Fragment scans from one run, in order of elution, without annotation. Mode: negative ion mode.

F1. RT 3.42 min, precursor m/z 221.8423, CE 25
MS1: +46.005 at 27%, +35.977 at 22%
m/z 89.099[67] 95.285[74] 97.478[95] 100.357[61] 138.700[73] 206.333[74] 221.842[999]

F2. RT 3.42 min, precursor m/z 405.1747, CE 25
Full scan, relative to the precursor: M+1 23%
m/z 99.924[999] 116.927[823] 183.041[403] 405.176[926]

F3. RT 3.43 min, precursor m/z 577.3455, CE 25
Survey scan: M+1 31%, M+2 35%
m/z 76.393[547] 97.480[912] 160.830[497] 274.037[458] 277.123[999]

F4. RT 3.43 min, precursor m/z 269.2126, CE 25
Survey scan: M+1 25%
m/z 124.015[99] 200.879[102] 202.015[73] 269.212[999]

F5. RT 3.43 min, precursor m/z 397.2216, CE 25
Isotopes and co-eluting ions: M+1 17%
m/z 102.932[43] 146.922[124] 148.940[45] 192.928[162] 329.227[47] 352.038[45] 397.221[999]

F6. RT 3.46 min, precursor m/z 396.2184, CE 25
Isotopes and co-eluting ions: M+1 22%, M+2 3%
m/z 98.971[11] 279.351[11] 340.759[11] 352.709[11] 396.218[999]

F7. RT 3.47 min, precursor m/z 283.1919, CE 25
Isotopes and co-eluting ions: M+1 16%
m/z 81.601[459] 252.651[476] 283.193[999]

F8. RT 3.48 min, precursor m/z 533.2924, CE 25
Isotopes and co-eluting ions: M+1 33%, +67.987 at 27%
m/z 235.144[40] 286.111[45] 389.678[40] 447.472[41] 465.304[999] 533.297[60]

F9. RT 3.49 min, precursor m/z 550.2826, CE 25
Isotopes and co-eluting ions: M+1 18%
m/z 97.476[247] 97.481[223] 465.303[999] 491.471[205] 550.282[899]

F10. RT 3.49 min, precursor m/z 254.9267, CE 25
m/z 186.940[999]

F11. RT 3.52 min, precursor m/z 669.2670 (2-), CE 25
m/z 82.865[288] 90.967[251] 97.478[382] 106.560[267] 329.722[254] 465.303[999] 533.291[489] 580.668[340] 580.790[666] 580.872[428]

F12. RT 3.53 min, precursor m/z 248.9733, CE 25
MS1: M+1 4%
m/z 112.984[10] 248.973[999]

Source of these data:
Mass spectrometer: Thermo Q Exactive Orbitrap
Study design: Targeted lipidomics of RCC4 clear cell renal carcinoma cells comparing STBD1 knockdown with control shRNA cells. The study asks how STBD1 affects lipid composition and lipid droplet metabolism. Runs were acquired in positive and negative ion mode, with pooled QC runs.
Run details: method: negative ion mode; run type: pooled QC; sample source: Renal cancer cells (RCC4) Factor Value[Ion; material: Renal cancer cells (RCC4)
Project: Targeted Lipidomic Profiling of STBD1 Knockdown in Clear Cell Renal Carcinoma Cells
